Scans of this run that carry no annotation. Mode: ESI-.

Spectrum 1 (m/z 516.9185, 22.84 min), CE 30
58.0363 927
61.9755 911
89.0718 831
193.0240 859
233.7427 999
283.1934 914

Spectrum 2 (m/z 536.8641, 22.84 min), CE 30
59.0127 999
91.0209 223
112.9843 157
147.1113 157
151.0864 125
161.9461 151
184.2298 152
212.9188 146
213.8656 686
268.9009 175
283.9457 160
291.7439 149
518.3586 157

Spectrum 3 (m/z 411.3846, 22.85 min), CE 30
59.0127 372
63.9071 43
87.9865 37
119.8859 40
212.2352 349
277.8479 48
325.3015 45
365.3791 100
367.3578 55
381.3744 301
411.3845 999

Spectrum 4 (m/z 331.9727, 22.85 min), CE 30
56.0876 54
85.8773 45
106.9854 44
112.9845 90
128.0092 999
195.9973 119
217.9794 397
224.0997 58
246.9383 45
313.0489 52

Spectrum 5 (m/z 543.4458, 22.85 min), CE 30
91.0209 999
135.0431 666
232.9228 600
269.0767 810
421.3022 849
425.9778 600
450.8916 659
470.7957 683
509.5472 765

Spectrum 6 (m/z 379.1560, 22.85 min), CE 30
72.9284 39
80.0977 26
142.8160 34
174.9554 227
175.8872 30
214.9226 28
305.8630 28
311.1687 999

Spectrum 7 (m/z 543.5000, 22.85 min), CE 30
51.9188 866
54.9360 878
91.0211 821
95.9195 755
277.2697 893
333.1873 813
339.1991 964
393.1130 999
422.5050 959
424.9137 996
441.0724 973
502.4851 919

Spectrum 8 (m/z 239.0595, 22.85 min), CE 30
59.0580 31
71.0186 23
73.8781 26
80.9622 29
91.0210 59
95.9422 24
102.9557 429
112.9846 44
161.1022 26
195.0389 32
195.1386 172
223.0280 999

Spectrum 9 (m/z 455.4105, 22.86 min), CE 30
59.0128 153
85.0285 102
91.0210 122
193.1717 70
221.1911 74
268.7780 67
381.2236 84
406.7151 80
439.3613 124
448.6963 73
455.4106 999

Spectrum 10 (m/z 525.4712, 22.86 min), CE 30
59.0128 75
74.0927 76
74.9897 79
91.0210 880
93.0002 146
250.9534 78
300.6927 77
374.8914 96
433.4416 126
509.4404 999

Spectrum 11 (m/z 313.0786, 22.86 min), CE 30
59.0126 137
71.0273 86
91.0210 999
141.1625 91
146.9913 103
157.0842 97
280.9169 227

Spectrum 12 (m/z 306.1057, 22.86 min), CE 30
61.9873 999
69.9872 71
102.9557 261
113.1460 56
185.8347 55
189.0608 58
211.9476 370
211.9605 144

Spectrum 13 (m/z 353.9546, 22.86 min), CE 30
53.0351 31
106.9852 161
119.9867 32
122.9472 29
129.8398 29
208.0473 29
217.9793 999
285.9670 37

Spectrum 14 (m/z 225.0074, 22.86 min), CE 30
89.0236 41
96.0365 32
134.1491 35
164.8951 41
190.2298 32
208.0634 37
208.9761 210
210.2147 127
210.2271 481
225.0073 999

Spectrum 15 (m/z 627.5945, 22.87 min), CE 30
51.0797 149
55.8940 170
57.9880 175
70.9251 194
85.9739 161
91.0209 329
210.1993 392
210.2173 999
210.2355 291
210.2542 222
337.1108 193

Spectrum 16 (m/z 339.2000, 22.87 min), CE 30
190.9117 17
246.1791 19
280.7067 18
339.1999 999

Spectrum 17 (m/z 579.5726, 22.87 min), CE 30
52.9815 101
59.0127 615
91.0210 143
175.7951 121
211.7768 999
308.0484 107
428.3753 127
511.4706 119
549.5629 240
579.5718 714

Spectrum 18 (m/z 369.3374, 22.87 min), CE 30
59.0128 999
75.1018 143
128.0093 517
173.1145 166
213.9715 784
311.1687 771
353.3510 158
369.3380 800

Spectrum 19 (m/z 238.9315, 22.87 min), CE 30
50.0271 28
91.0209 32
102.9557 500
112.0754 29
112.9845 38
154.0628 38
171.0657 33
195.1384 167
213.9541 33
213.9752 26
223.0281 999

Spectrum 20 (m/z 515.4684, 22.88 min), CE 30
91.0211 147
104.0195 163
106.1180 181
213.0869 999
305.9147 164
311.1692 450
402.7970 203

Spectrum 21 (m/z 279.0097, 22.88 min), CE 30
128.0092 999
194.0493 32
215.1148 126
229.1691 27
236.9160 47
243.1097 81
271.3249 31

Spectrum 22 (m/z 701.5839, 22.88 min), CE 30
90.9255 839
112.9847 996
191.2073 850
313.7522 893
403.2180 839
465.7589 946
647.9894 999

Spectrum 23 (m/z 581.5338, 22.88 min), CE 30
56.9632 116
91.0210 999
106.0100 145
163.8730 121
226.1068 116
367.8158 132
452.7533 127
470.5001 130
565.5042 636

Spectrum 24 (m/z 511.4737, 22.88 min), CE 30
51.9777 104
59.0126 189
61.0283 103
75.0075 135
91.0209 362
104.1327 117
111.1484 90
125.0389 104
125.1559 105
145.0399 137
153.0704 109
248.0920 114
248.7207 101
257.1830 106
440.8808 107
470.9495 111
490.3213 121
495.4244 366
500.6086 105
511.4724 999

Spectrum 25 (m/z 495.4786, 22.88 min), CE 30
57.9600 34
59.0127 692
87.0440 52
164.0196 38
210.8857 484
260.8149 50
394.6701 37
421.3687 39
449.4720 41
451.4521 233
465.4672 245
495.4781 999

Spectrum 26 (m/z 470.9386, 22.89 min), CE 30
91.0209 705
136.1355 145
151.8039 148
210.8901 651
210.9030 946
379.3581 999

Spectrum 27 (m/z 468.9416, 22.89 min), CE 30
53.9261 463
59.0128 999
97.1147 491
178.0192 458
234.9057 472
240.1152 561
265.9261 473
337.2397 444
424.4250 900
438.4413 513

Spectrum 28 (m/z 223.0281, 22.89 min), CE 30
82.9267 24
139.0063 27
155.0013 28
162.8930 20
223.0280 999

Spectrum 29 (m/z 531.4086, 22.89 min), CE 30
50.6421 252
51.2294 228
62.8465 224
63.0315 212
75.7258 223
80.4088 224
90.7073 270
98.7877 222
167.3739 233
201.0000 239
202.6114 256
210.5146 396
210.5361 999
210.5525 443
214.5627 493
214.5736 535
302.5882 284
302.6054 407
430.7951 245

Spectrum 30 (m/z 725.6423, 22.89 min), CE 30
57.0700 760
59.0859 819
59.9109 759
61.9819 892
64.0332 787
90.0288 837
112.9847 939
160.0177 837
162.1356 841
190.1672 727
190.8474 844
247.2239 851
271.9967 873
555.1345 906
679.6382 999

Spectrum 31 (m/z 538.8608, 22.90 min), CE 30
59.0127 999
91.0210 474
125.0695 189
208.1179 204
331.7032 182
411.9724 201
508.5183 334
523.4539 278

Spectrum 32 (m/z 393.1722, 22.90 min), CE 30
75.9694 35
87.0174 43
112.9844 36
210.9708 87
210.9825 453
280.3033 38
294.8160 38
304.7612 38
325.1640 23
325.1842 999
366.2139 34
368.8074 47

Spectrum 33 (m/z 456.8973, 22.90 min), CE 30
64.0976 256
76.0114 234
83.1191 227
91.0212 345
93.0169 483
210.9538 385
210.9719 999
210.9912 306
243.2945 233
283.8046 255
365.3425 286

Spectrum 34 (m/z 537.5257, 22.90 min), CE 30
57.0334 52
59.0127 999
91.0210 173
255.1252 56
289.9964 59
304.8889 59
305.3432 60
370.2742 72
507.5137 413
532.2903 69
537.5253 799

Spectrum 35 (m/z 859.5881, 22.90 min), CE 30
79.1148 32
100.9325 705
115.9197 999
158.9747 742
250.1971 36
401.3443 44
750.9365 45

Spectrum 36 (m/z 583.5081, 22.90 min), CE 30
72.9987 123
85.9738 124
91.0209 999
93.0004 127
93.0166 988
107.0877 140
125.9771 147
133.0679 222
311.1696 175
357.8947 149
454.4747 191
491.4846 874
563.5239 265

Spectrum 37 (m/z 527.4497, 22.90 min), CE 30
61.9893 58
74.9896 66
91.0210 688
91.0780 58
93.0166 999
159.0754 54
196.8215 55
210.2640 968
286.3084 61
290.0963 59
342.3716 64
425.8755 61
435.4207 556
494.0049 58
507.4612 251

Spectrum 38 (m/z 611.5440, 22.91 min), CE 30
56.9603 182
64.0970 158
90.0700 179
91.0210 815
93.0166 964
133.0688 226
157.8662 169
162.1211 169
208.7800 173
210.2319 185
210.2499 999
210.2691 351
214.8445 164
222.1887 162
226.9546 169
237.0900 212
245.2827 160
288.3599 161
292.8296 171
402.3276 186
519.5137 604
591.5530 380
595.5413 227

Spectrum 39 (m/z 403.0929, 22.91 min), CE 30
68.9826 76
100.9327 403
115.9196 431
158.9750 363
210.8024 999
247.9726 74

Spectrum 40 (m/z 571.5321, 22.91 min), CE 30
61.9903 97
91.0210 187
97.0285 89
210.2327 333
210.2410 999
210.2542 559
230.9820 104
454.5053 98
503.0739 106
513.8037 102

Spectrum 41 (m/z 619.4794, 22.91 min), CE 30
61.0862 137
117.9336 167
127.1325 145
150.9880 274
163.9305 149
165.8958 160
178.8518 166
210.2094 195
210.2290 999
210.2485 399
210.2660 165
263.8384 182
294.2167 158
342.2089 179
370.1353 144
523.8898 156
551.5396 194
617.7163 187

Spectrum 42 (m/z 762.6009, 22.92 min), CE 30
59.0128 17
61.9872 999
212.2432 10
274.7683 11
290.3413 11
310.3727 12
445.5076 11
479.9300 12
664.3730 15

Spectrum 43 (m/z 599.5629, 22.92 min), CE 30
91.0210 173
134.0328 100
162.1139 86
188.7867 72
203.8262 95
210.2366 999
210.2492 342
226.8681 77
280.8548 91
338.1984 83

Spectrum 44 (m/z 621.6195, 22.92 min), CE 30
59.0128 999
77.0041 146
85.0426 140
91.0210 437
106.0021 170
164.1001 161
213.8995 685
283.1175 143
285.8369 150
342.0885 154
412.1064 173
473.7726 151
537.4707 172
575.4728 196
621.6197 740

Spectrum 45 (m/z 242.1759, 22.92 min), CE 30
52.9450 73
94.8797 80
120.8614 83
146.9601 293
155.9458 82
174.9557 785
181.1594 117
213.8766 130
225.1491 344
229.1336 93
242.1761 999

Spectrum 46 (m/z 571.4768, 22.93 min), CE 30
50.4022 77
53.3513 81
57.4126 77
57.7763 84
59.0072 76
59.5338 96
73.8388 76
84.7199 78
91.0208 252
94.7399 78
96.3838 79
116.7591 101
133.7660 70
210.5278 999
210.5403 265
302.6024 317
449.5728 100
476.6257 82

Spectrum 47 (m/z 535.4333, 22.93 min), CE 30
59.0127 468
62.9335 193
96.9014 272
102.8489 225
125.9064 211
194.1111 250
270.7276 206
345.8665 283
417.7605 239
467.4471 999
472.0071 227

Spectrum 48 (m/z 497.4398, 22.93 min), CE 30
59.0127 250
91.0210 825
169.8408 104
213.1403 103
346.3566 102
405.4115 106
426.9982 110
481.4088 999

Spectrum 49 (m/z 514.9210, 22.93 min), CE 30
80.9452 290
91.0211 487
93.0167 304
125.8288 352
167.8230 344
174.9555 864
203.9256 311
304.0599 380
311.1688 999

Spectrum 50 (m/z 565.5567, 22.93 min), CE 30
59.0128 999
91.0209 181
104.8777 80
112.0102 83
232.2660 100
361.8593 94
384.7635 106
519.5477 102
535.5474 336
565.5565 647

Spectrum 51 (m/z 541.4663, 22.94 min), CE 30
50.9318 84
65.9230 81
85.8858 80
91.0210 999
93.0004 198
93.0166 155
133.0683 142
277.7675 92
449.4364 646
489.7259 88
489.7904 106

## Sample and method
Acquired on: Thermo Q Exactive HF-X Orbitrap
Sample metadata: run type: pooled QC; method: reversed phase C30, polarity switching; sample source: Plasma VLDL Fraction; sec fraction: QC Pool; material: Blood (plasma); chromatography: Reversed phase; Thermo Accucore C30 (150 x 2.1 mm, 2.6 µm)
Study: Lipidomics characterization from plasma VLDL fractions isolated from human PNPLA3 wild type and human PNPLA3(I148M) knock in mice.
